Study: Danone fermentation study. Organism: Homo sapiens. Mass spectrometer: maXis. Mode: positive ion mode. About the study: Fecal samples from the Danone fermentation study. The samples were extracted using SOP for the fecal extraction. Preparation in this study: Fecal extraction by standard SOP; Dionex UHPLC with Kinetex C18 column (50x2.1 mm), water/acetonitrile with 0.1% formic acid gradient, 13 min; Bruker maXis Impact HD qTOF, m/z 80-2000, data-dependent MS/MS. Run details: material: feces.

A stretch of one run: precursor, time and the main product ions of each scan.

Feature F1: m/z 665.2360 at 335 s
337.1046, 756
338.1066, 177
339.1126, 24
351.1200, 999
352.1221, 232
353.1278, 55
354.1274, 34
663.3298, 27

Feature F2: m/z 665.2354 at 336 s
337.1039, 699
338.1110, 136
339.1119, 34
351.1197, 999
352.1247, 193
353.1243, 26

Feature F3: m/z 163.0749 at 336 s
105.0323, 202
115.0062, 41
119.0487, 281
120.0554, 37
134.1001, 57
145.0988, 49
149.0355, 49
163.0735, 999

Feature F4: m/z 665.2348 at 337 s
335.1272, 34
337.1043, 908
338.1054, 186
339.1099, 57
351.1206, 999
352.1246, 254
663.4062, 45

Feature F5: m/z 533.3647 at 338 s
256.0865, 22
276.1548, 22
363.2392, 24
462.9249, 22
499.3498, 30
517.3163, 25
523.2944, 23
531.2972, 35
531.3666, 193
533.3682, 999

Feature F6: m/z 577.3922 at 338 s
165.0881, 73
208.0253, 59
261.1106, 272
289.1443, 47
337.1018, 817
338.1089, 188
536.0360, 50
575.3416, 61
575.3760, 85
577.3939, 999

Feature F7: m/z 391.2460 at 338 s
112.0824, 64
168.1063, 64
177.1277, 64
211.0916, 64
222.0813, 67
273.2193, 69
305.1778, 79
347.1840, 79
389.2636, 119
391.2436, 999

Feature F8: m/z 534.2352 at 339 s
105.0319, 84
149.0584, 999
150.0562, 78
193.0858, 107
307.1164, 372
351.1450, 133
531.3304, 54
531.3745, 119
532.3505, 51
534.2292, 53

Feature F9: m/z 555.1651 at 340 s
151.1125, 147
165.0916, 117
325.1383, 123
329.0088, 109
345.1907, 218
356.3124, 101
433.2679, 93
441.2340, 109
553.3774, 128
555.1638, 999

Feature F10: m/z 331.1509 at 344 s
91.0503, 75
92.9657, 87
105.0319, 135
149.0607, 999
150.0636, 225
191.0228, 70
245.1109, 70
253.0781, 80
294.2608, 72
313.3012, 80

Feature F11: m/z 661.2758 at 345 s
149.0979, 97
235.0357, 157
321.2531, 95
337.1036, 947
338.1147, 197
345.1952, 95
347.1242, 147
347.1579, 999
348.1663, 270
365.0598, 95

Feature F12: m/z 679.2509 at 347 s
337.0494, 22
337.1043, 999
337.1976, 25
338.1067, 189
339.1094, 41
365.1346, 661
366.1388, 137
367.1408, 28
677.3266, 26

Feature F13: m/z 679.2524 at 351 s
337.1039, 999
338.1087, 255
339.1128, 26
365.1346, 689
366.1389, 170
676.4020, 46
676.9064, 89
677.4058, 36

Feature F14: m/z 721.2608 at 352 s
163.0747, 202
183.1176, 20
365.1355, 999
366.1367, 137
367.1400, 43
377.2026, 20
379.1133, 526
380.1180, 79
381.1306, 28
464.2701, 26

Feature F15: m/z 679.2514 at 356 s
335.2168, 31
337.1037, 435
338.1071, 76
365.1360, 999
366.1387, 217
367.1448, 35

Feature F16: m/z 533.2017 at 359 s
105.0330, 132
149.0603, 41
163.0756, 269
197.0107, 35
301.1113, 50
362.1279, 999
363.1293, 80
399.1145, 70
503.1391, 134
521.1539, 54

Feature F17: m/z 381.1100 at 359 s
81.0708, 96
95.0845, 123
145.0990, 77
163.0756, 99
216.1247, 82
239.1542, 80
301.2499, 173
316.1695, 88
339.1620, 88
381.1127, 999

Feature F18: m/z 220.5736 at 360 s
105.0333, 999
106.0373, 105
150.9859, 140
163.0750, 397
178.9989, 169
197.0155, 219
209.0303, 104
209.0647, 257
215.0249, 316
218.0708, 201

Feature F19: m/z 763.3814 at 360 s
146.9828, 37
163.0757, 26
321.1453, 106
365.1350, 256
366.1428, 45
419.1890, 28
419.2766, 52
421.2318, 999
422.2355, 233
423.2420, 29

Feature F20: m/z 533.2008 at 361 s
105.0335, 112
163.0748, 153
197.0125, 56
215.0231, 42
362.1283, 999
363.1318, 112
399.1104, 84
503.1387, 139
504.1412, 37
521.1488, 52

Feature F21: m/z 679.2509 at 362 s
89.0590, 57
133.0850, 41
177.1142, 23
188.1050, 22
337.1048, 278
337.2055, 21
338.1056, 50
365.1370, 999
366.1400, 201
654.7273, 20

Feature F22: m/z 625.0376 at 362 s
89.0597, 119
133.0849, 145
177.1125, 91
221.1408, 62
232.1344, 49
365.1364, 999
366.1371, 195
623.0504, 153
623.3813, 155
625.0345, 817

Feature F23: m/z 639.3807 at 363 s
89.0596, 126
133.0844, 117
166.0897, 48
177.1129, 55
188.1037, 43
247.2032, 67
407.2013, 47
632.3926, 43
637.7203, 154
639.3768, 999

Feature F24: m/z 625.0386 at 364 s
89.0593, 85
133.0858, 121
177.1123, 87
365.1357, 225
366.1397, 56
451.2298, 51
617.3725, 59
623.0490, 245
623.3838, 221
625.0359, 999

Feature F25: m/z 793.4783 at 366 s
89.0598, 34
133.0853, 50
177.1114, 37
221.1398, 25
247.2037, 16
750.4224, 17
782.4838, 16
790.9979, 270
791.4998, 273
793.4764, 999

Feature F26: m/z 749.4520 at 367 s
89.0600, 39
133.0853, 65
177.1110, 41
221.1384, 27
291.2301, 26
738.4570, 25
738.9624, 26
746.9722, 304
747.4741, 217
749.4505, 999

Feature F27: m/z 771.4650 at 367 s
89.0597, 51
133.0853, 54
177.1122, 30
221.1386, 20
291.2313, 21
451.2303, 17
760.4732, 17
768.9850, 268
769.4868, 252
771.4632, 999

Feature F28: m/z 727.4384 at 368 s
89.0596, 35
133.0850, 45
177.1126, 35
221.1383, 24
291.2310, 20
716.4432, 28
716.9474, 19
724.9594, 280
725.4623, 212
727.4372, 999

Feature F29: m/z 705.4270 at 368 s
89.0599, 52
133.0850, 70
177.1124, 43
221.1379, 22
247.2048, 21
291.2306, 24
365.1350, 66
702.9451, 216
703.4483, 174
705.4246, 999

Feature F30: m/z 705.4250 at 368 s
89.0600, 28
133.0853, 49
177.1116, 29
221.1394, 17
365.1371, 34
694.4323, 23
694.9332, 26
702.9459, 260
703.4478, 201
705.4238, 999

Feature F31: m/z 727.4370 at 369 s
89.0601, 40
133.0856, 34
177.1121, 18
247.2057, 24
291.2307, 21
716.4506, 18
716.9445, 17
724.9616, 228
725.4614, 170
727.4371, 999

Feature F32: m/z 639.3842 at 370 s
89.0596, 33
133.0853, 36
177.1113, 24
247.2071, 19
291.2323, 16
628.3918, 28
628.8957, 30
636.9055, 144
637.4095, 134
639.3845, 999

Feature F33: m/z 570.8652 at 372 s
89.0602, 192
133.0858, 207
177.1099, 225
291.2336, 123
562.3535, 384
562.8561, 235
567.2197, 368
568.2229, 999
569.2276, 289
570.8635, 741

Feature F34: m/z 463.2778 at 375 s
85.1021, 27
89.0604, 24
133.0852, 35
137.1304, 18
166.0889, 20
188.1030, 42
419.2517, 64
460.3193, 18
461.2885, 58
463.2774, 999

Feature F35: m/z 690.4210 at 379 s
133.0856, 56
155.0925, 38
199.1248, 42
305.2441, 38
375.2533, 49
379.1491, 288
571.0070, 53
687.9431, 241
688.4367, 155
690.4171, 999

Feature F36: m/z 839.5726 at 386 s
89.0601, 7
133.0811, 7
419.2733, 8
835.5298, 6
835.6136, 31
836.5685, 7
836.6298, 17
837.5524, 48
837.6241, 9
839.5728, 999

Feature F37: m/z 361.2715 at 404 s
105.0348, 52
109.0610, 40
132.9914, 44
163.0735, 108
226.9517, 81
294.3165, 40
301.2523, 42
359.2617, 91
359.3644, 45
361.2710, 999

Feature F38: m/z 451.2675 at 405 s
188.0983, 16
254.1617, 14
323.1511, 13
351.1927, 19
359.6575, 12
395.2014, 18
399.2686, 12
413.1399, 12
449.2455, 65
451.2663, 999

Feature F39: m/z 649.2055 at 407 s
149.0589, 92
184.0732, 60
270.3178, 51
311.2544, 42
337.1046, 999
338.1045, 154
339.1141, 32
365.1250, 40
647.4106, 84
649.2059, 754

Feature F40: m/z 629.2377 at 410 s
261.1107, 107
325.2002, 54
337.1009, 68
338.1023, 59
409.1292, 141
427.3510, 34
507.2110, 36
626.4091, 41
627.3671, 50
629.2343, 999

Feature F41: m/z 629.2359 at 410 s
261.1089, 111
262.1089, 40
325.1989, 118
337.1042, 133
338.1126, 73
409.1276, 191
410.1198, 63
507.2006, 73
626.4111, 33
629.2380, 999

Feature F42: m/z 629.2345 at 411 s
163.0767, 39
189.0160, 46
261.1091, 139
325.1985, 147
337.1072, 90
338.1104, 50
409.1297, 186
507.1966, 84
627.4082, 35
629.2365, 999

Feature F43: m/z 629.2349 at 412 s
261.1107, 76
287.0913, 28
325.2019, 55
326.2031, 31
338.1141, 28
409.1243, 154
410.1315, 36
507.1980, 83
508.2039, 29
629.2350, 999

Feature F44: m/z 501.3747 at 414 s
149.0960, 17
177.0555, 20
261.1129, 17
330.2164, 14
394.3710, 15
481.3924, 13
493.3488, 15
498.2781, 22
499.3753, 473
501.3756, 999

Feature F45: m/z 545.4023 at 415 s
89.0584, 16
227.1311, 16
332.2291, 17
337.0777, 18
337.1066, 24
409.4140, 18
498.3985, 29
525.3779, 16
543.3750, 58
545.4007, 999

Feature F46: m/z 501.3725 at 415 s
83.0495, 17
186.1516, 17
245.1505, 16
307.1962, 17
349.0286, 14
415.8387, 16
465.4047, 17
498.3651, 27
499.3756, 227
501.3768, 999

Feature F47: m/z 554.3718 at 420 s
117.0904, 52
131.0742, 27
155.1041, 28
184.0773, 34
186.1254, 59
337.0993, 32
551.2009, 28
551.2772, 60
552.3693, 31
554.3740, 999

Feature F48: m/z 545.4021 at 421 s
81.0320, 18
117.0919, 74
186.1184, 17
215.1450, 16
244.1760, 16
337.1100, 27
389.2552, 31
447.3074, 15
501.3479, 32
545.4033, 999

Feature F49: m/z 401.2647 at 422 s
120.0822, 55
127.1138, 54
128.1152, 55
227.1808, 59
311.2937, 121
341.2585, 55
381.3212, 62
384.3304, 67
399.3051, 356
401.2662, 999

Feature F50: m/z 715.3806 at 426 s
337.1039, 999
338.1060, 223
339.1053, 46
401.2664, 168
402.2684, 65
711.4501, 23
712.4780, 30

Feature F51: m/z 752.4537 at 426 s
130.0485, 66
165.0901, 198
177.0326, 564
195.0435, 98
288.0692, 66
306.0740, 443
324.0846, 999
325.0924, 191
401.2694, 134
749.5070, 77

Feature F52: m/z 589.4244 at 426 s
157.1049, 29
164.9342, 28
393.3049, 24
393.3559, 103
411.3622, 999
412.3675, 240
413.3854, 24
429.3684, 67
519.2585, 40
589.4274, 903

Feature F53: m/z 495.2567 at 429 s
165.1357, 29
283.1768, 35
363.1726, 41
429.3412, 31
439.1598, 36
477.3810, 28
492.3235, 37
493.2178, 35
493.3200, 89
495.2574, 999

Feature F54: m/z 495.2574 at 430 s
133.0845, 61
288.1248, 33
431.9163, 27
439.1726, 29
439.2090, 29
440.2076, 31
441.2144, 56
493.2237, 30
493.3239, 82
495.2580, 999

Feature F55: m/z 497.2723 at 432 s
142.9455, 55
365.1964, 171
366.2022, 54
393.1871, 179
441.2126, 66
457.9940, 48
481.7659, 44
495.2590, 388
495.3398, 92
497.2790, 999

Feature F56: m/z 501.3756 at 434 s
159.1396, 12
241.0504, 12
354.1664, 11
468.2741, 12
481.3471, 13
498.2880, 46
498.3604, 40
499.2844, 19
499.3753, 295
501.3757, 999

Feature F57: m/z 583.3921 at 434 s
117.0951, 27
133.0883, 25
186.1243, 29
215.1418, 31
447.2909, 24
463.2485, 25
519.5157, 21
553.4259, 22
581.2934, 32
583.3942, 999

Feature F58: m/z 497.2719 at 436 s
226.9430, 42
329.0824, 29
385.1495, 39
386.1416, 32
441.2108, 189
442.1787, 35
442.2070, 39
495.2538, 61
495.3052, 72
497.2749, 999

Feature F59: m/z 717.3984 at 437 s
337.1029, 999
338.1070, 176
339.1139, 27
403.2814, 124
404.2857, 26
714.4351, 35
715.4843, 29

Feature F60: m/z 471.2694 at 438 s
127.1124, 24
150.0000, 20
323.2329, 24
403.1878, 31
403.2831, 999
404.2856, 339
405.2932, 102
469.3380, 62
469.4497, 25
471.2685, 39

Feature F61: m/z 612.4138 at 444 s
81.0320, 29
175.1291, 31
186.1245, 23
302.2257, 22
486.3588, 27
497.3315, 24
571.4354, 19
609.3922, 25
610.4266, 52
612.4159, 999

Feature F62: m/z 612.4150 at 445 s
117.0910, 37
186.1275, 30
215.1438, 26
233.1754, 25
244.1690, 29
447.2892, 21
609.3722, 31
609.4127, 24
609.9471, 25
612.4146, 999

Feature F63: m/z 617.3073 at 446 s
177.0295, 48
195.0648, 70
259.0344, 137
269.1363, 87
315.0966, 54
353.1689, 44
561.2506, 49
613.9161, 252
614.4253, 69
617.3074, 999

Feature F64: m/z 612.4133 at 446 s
117.0906, 35
186.1220, 21
244.1655, 22
273.1883, 24
608.8657, 28
609.3243, 39
609.9365, 29
610.3417, 24
610.4360, 36
612.4132, 999

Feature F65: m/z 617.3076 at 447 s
179.0711, 109
259.0326, 71
269.1396, 89
315.0994, 134
320.2372, 70
337.0990, 73
613.9206, 257
614.4313, 124
615.4160, 93
617.3056, 999

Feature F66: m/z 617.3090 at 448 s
117.0931, 73
269.1345, 93
315.0989, 171
331.0927, 78
481.3632, 78
561.2359, 79
613.9221, 86
614.4191, 163
615.4219, 98
617.3091, 999

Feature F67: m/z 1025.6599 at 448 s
199.0314, 45
226.9524, 49
500.3742, 57
551.3133, 43
726.4937, 45
979.6431, 99
1021.6992, 100
1022.6992, 53
1023.6796, 42
1025.6603, 999

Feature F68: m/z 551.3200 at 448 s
128.9514, 19
345.2446, 19
449.2547, 24
451.2605, 19
477.2352, 56
485.3565, 34
495.2448, 17
548.3693, 19
549.3026, 187
551.3221, 999

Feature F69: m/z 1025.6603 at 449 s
333.9946, 32
497.3652, 32
499.3806, 72
500.3715, 35
551.3218, 33
980.6561, 34
998.5461, 34
1021.6164, 38
1021.7356, 66
1025.6594, 999

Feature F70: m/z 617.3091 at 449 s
159.0158, 82
269.1414, 88
270.1395, 161
315.0983, 382
316.0949, 95
543.2283, 126
613.9055, 104
614.4220, 77
615.4447, 77
617.3075, 999

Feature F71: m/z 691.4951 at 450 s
311.2506, 52
337.0696, 62
337.1054, 818
338.1072, 66
365.1304, 49
381.3051, 70
649.9126, 53
689.4586, 92
689.5110, 56
691.5002, 999

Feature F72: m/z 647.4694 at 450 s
250.1164, 34
337.1066, 310
338.1121, 73
612.4198, 32
612.9218, 36
641.8982, 31
644.3980, 34
645.4605, 43
645.5086, 32
647.4719, 999

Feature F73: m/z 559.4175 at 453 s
87.0443, 28
207.1345, 37
266.1489, 21
294.1135, 18
301.2129, 34
393.2166, 20
494.9170, 18
557.3596, 23
557.3978, 17
559.4174, 999

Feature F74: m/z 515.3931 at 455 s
176.1157, 17
206.1364, 20
314.2395, 17
334.1813, 18
347.2158, 17
381.2938, 18
426.2787, 21
513.2720, 25
513.3575, 128
515.3920, 999

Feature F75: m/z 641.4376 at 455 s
175.1362, 36
325.2014, 143
326.2043, 54
337.1043, 215
603.4077, 46
638.3848, 42
638.9650, 71
639.3419, 38
639.4121, 69
641.4367, 999

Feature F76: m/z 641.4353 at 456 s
117.0901, 79
175.1383, 32
215.1439, 38
325.1981, 79
337.1051, 118
338.1122, 31
526.8652, 26
638.9582, 29
639.4476, 42
641.4364, 999

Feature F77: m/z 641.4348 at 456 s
117.0917, 30
254.8929, 14
273.1879, 18
325.1973, 42
326.2003, 14
337.1077, 57
575.3353, 19
638.3696, 18
638.9271, 17
641.4353, 999

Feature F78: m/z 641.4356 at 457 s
175.1314, 23
186.1254, 27
215.1497, 14
325.1972, 57
331.2144, 15
337.1030, 15
638.9624, 57
639.4082, 22
639.4726, 36
641.4380, 999

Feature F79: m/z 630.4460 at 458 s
81.0303, 206
117.0904, 999
186.1247, 855
215.1433, 427
244.1678, 246
273.1962, 301
325.1941, 274
597.3549, 310
619.3939, 258
627.4324, 277

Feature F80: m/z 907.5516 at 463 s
358.2640, 31
407.2854, 22
445.3164, 25
481.3805, 26
523.3557, 59
524.3688, 34
637.3267, 30
904.5608, 29
905.6000, 49
907.5524, 999

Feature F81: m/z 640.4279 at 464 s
135.1222, 48
185.1140, 48
325.2017, 84
326.1997, 70
337.0971, 75
637.3709, 68
637.4302, 145
637.9382, 98
638.4488, 174
640.4319, 999

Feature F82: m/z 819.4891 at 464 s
212.9936, 48
263.2759, 24
337.1026, 31
357.2636, 47
415.1800, 59
503.2221, 27
815.5092, 27
817.4980, 38
817.5760, 66
819.4981, 999

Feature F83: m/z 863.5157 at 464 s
337.1059, 30
357.2621, 44
445.3115, 32
481.3643, 31
551.3255, 121
552.3145, 44
859.5632, 41
860.5563, 33
861.5856, 63
863.5261, 999

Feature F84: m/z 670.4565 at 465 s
319.2437, 55
325.1918, 56
589.9987, 50
659.4561, 73
667.3323, 70
667.4636, 58
667.5197, 117
668.4699, 107
668.5799, 65
670.4560, 999

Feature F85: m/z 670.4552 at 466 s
81.0310, 38
230.1403, 35
283.2729, 38
365.1356, 125
667.3909, 37
667.4570, 51
667.4953, 69
667.9773, 108
668.4852, 84
670.4564, 999

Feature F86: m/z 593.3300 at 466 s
101.0601, 147
207.0266, 83
381.2921, 86
452.3246, 111
537.2641, 194
590.3934, 105
590.8943, 83
591.3217, 180
591.3851, 166
593.3291, 999

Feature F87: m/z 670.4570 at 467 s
117.0921, 36
215.1268, 18
233.1672, 22
283.2609, 23
302.2122, 20
365.1367, 26
667.5193, 51
667.9805, 29
668.4658, 35
670.4596, 999

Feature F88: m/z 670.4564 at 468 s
115.0788, 13
117.0928, 17
165.0831, 13
175.1341, 32
215.1467, 23
365.1407, 14
667.4515, 24
667.5120, 13
668.4753, 43
670.4560, 999

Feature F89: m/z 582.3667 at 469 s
87.0445, 139
107.0209, 34
200.1191, 58
319.2114, 33
345.7214, 36
553.3292, 33
565.4777, 37
579.8892, 75
580.3793, 73
582.3673, 999

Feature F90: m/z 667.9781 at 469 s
115.0758, 354
117.0935, 418
215.1420, 369
244.1640, 482
283.2654, 418
302.2054, 376
365.1361, 623
659.9545, 446
665.4352, 673
667.9836, 999

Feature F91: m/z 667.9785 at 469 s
186.1236, 999
273.1875, 377
302.2073, 377
357.2632, 318
563.3809, 431
665.4082, 367
665.4479, 558
666.4044, 358
666.4520, 891
667.9798, 955

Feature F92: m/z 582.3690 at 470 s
87.0408, 28
200.1327, 29
255.0883, 29
287.1870, 34
349.2202, 33
511.2631, 31
560.3616, 37
579.4715, 29
580.4619, 41
582.3679, 999

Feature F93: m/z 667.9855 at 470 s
117.0898, 543
186.1235, 445
233.1730, 380
244.1636, 391
302.2081, 407
659.9772, 565
665.4362, 662
665.4925, 337
666.4392, 733
667.9834, 999

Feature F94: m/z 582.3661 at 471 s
87.0424, 75
207.1614, 42
220.1323, 41
226.9458, 42
304.9079, 49
329.2453, 44
419.2290, 45
579.4390, 48
580.3972, 45
582.3690, 999

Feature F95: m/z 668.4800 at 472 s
117.0888, 999
215.1445, 492
233.1719, 477
325.1949, 538
331.2386, 802
365.1349, 734
407.2125, 757
447.2870, 469
665.4285, 954
666.4226, 545

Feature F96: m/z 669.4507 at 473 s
117.0848, 137
157.1263, 80
186.1218, 84
243.1621, 83
273.1886, 106
302.2034, 107
407.2059, 131
667.4611, 147
667.5131, 138
669.4520, 999

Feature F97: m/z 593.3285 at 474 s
184.8859, 78
407.1539, 72
479.3426, 87
537.2536, 87
552.3827, 135
590.3870, 87
590.4186, 111
590.8989, 85
591.3871, 157
593.3328, 999

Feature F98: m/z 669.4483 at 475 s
115.0774, 101
215.1552, 70
226.9492, 74
365.1432, 74
407.1984, 135
666.4474, 147
667.3928, 128
667.4504, 98
667.5295, 114
669.4507, 999

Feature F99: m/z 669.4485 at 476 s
211.1379, 34
244.1586, 50
272.1739, 40
278.9911, 37
326.1979, 48
365.1327, 33
407.2067, 59
666.4277, 34
667.4734, 86
669.4504, 999

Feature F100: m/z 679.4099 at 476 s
135.0476, 64
200.9550, 76
323.1235, 58
337.1031, 313
338.0827, 71
365.1362, 637
677.4055, 150
677.4826, 92
677.5107, 99
679.4054, 999

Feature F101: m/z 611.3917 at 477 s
87.0438, 102
145.0877, 65
226.9660, 62
229.1381, 72
425.3488, 120
588.8845, 72
608.3786, 150
609.3499, 137
609.4097, 134
611.3949, 999

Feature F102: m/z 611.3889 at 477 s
87.0424, 122
147.0738, 38
404.9113, 55
466.7522, 39
505.3429, 47
608.3750, 81
609.3286, 37
609.3694, 92
609.4688, 67
611.3887, 999

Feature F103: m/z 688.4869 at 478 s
117.0910, 856
186.1241, 876
197.0083, 863
233.1754, 428
244.1645, 999
302.2078, 415
479.2666, 402
667.4174, 538
685.4365, 474
685.4764, 733

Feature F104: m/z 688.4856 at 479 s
117.0917, 999
150.9992, 319
175.1278, 638
186.1278, 749
233.1765, 606
244.1673, 627
479.2581, 361
497.2663, 436
685.4634, 680
688.4934, 409

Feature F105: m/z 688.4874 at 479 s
81.0292, 399
117.0908, 999
175.1316, 408
186.1249, 957
233.1755, 366
244.1658, 442
273.1895, 253
389.2513, 292
497.2723, 238
685.4775, 305

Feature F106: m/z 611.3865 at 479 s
87.0437, 71
174.8802, 33
200.9537, 49
226.9560, 36
383.3895, 37
608.3802, 53
609.1251, 39
609.3446, 47
609.4155, 73
611.3879, 999

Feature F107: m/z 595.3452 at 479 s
87.0479, 51
129.0099, 41
310.3133, 38
388.8490, 42
539.2822, 93
540.2781, 40
592.4863, 40
593.3707, 120
593.7092, 102
595.3481, 999

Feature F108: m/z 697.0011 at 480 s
117.0905, 422
157.1040, 234
215.1365, 318
233.1684, 244
244.1715, 214
273.1901, 288
447.2920, 229
564.4680, 259
695.4738, 259
697.0056, 999

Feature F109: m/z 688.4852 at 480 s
115.0739, 259
117.0913, 999
175.1324, 203
186.1218, 815
215.1450, 619
233.1775, 208
244.1669, 409
447.2979, 414
531.3839, 203
685.4460, 371

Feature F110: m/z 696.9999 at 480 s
117.0906, 464
175.1378, 232
186.1243, 272
244.1638, 507
273.1811, 207
302.2092, 250
505.3372, 189
621.4189, 204
695.4381, 164
697.0026, 999

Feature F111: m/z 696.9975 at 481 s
117.0919, 714
186.1209, 302
215.1477, 269
273.1878, 522
302.2046, 306
389.2516, 310
621.4149, 432
694.5993, 273
695.4721, 334
696.9995, 999

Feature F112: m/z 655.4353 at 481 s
90.9776, 134
164.9295, 112
337.1013, 230
338.1065, 325
339.1008, 105
585.4179, 334
607.3911, 140
653.4407, 118
653.4738, 98
655.4380, 999

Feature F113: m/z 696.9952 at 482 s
99.0802, 408
117.0929, 500
175.1332, 695
273.1767, 536
331.2337, 786
621.4192, 767
688.4938, 396
693.4576, 432
695.4858, 451
696.9977, 999

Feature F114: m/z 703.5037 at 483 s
365.1387, 41
430.9101, 23
699.4801, 226
699.9771, 999
700.4815, 597
700.9319, 21
700.9874, 210
701.4792, 84
703.4946, 62

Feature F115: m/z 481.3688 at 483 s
133.0859, 42
149.0896, 38
162.1149, 41
213.9607, 56
227.1349, 56
283.2549, 39
423.6927, 44
479.2531, 42
479.3555, 208
481.3654, 999

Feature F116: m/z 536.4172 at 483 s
91.0191, 128
108.0494, 141
125.0931, 88
165.0913, 999
166.0928, 146
249.1085, 80
283.2766, 101
429.3762, 117
533.3810, 189
534.3869, 229

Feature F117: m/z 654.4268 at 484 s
136.1272, 53
337.1025, 999
338.1100, 233
339.1154, 78
585.4139, 83
651.4247, 87
651.4611, 81
652.0900, 80
652.4509, 91
654.4176, 127

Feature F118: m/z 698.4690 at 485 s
175.1313, 60
226.9482, 47
244.1631, 66
362.9360, 47
430.9176, 73
505.3253, 59
662.4239, 53
695.4766, 155
696.4826, 83
698.4725, 999
